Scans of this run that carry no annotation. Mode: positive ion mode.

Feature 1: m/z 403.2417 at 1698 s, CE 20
85.865 208
151.174 187
168.868 645
229.858 187
266.178 187
291.096 187
344.891 562
403.242 999

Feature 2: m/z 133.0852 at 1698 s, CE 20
122.669 999

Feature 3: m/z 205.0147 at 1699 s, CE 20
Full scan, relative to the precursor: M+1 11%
54.042 611
70.943 962
104.056 999
118.941 537

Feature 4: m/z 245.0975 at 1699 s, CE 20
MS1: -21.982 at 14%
43.056 999
57.036 620
57.069 984
58.969 272
90.903 848
164.983 136
195.867 136
198.111 620
203.090 136

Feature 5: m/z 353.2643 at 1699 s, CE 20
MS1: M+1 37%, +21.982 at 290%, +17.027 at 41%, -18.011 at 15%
57.072 999
71.084 808
73.030 574
121.064 723
173.019 765
178.995 744
183.061 191
208.828 191
228.999 935
237.852 191

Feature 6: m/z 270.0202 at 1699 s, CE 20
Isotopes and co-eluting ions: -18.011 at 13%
73.027 509
112.829 164
121.064 999
149.926 926
204.351 164

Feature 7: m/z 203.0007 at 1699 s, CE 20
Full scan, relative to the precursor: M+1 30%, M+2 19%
40.969 999

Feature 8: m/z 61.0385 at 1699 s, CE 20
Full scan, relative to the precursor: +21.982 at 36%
42.526 321
43.984 999
52.310 321

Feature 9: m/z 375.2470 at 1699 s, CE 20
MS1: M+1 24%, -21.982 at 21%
87.006 46
132.986 223
190.016 46
285.049 167
375.249 999

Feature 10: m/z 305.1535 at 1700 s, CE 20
56.072 187
155.981 916
184.946 853
195.138 999
200.023 624

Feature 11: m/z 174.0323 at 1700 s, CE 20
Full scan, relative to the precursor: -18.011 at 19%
51.004 204
52.909 204
95.048 999
114.958 409

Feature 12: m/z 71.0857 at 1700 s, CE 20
55.935 999

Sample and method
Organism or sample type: Homo sapiens
Instrument: Bruker TIMS tof MS
Study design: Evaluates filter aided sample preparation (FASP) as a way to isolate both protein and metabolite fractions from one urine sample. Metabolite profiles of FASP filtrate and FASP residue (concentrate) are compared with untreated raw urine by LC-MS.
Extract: FASP residue (concentrate)
Material: urine
Sample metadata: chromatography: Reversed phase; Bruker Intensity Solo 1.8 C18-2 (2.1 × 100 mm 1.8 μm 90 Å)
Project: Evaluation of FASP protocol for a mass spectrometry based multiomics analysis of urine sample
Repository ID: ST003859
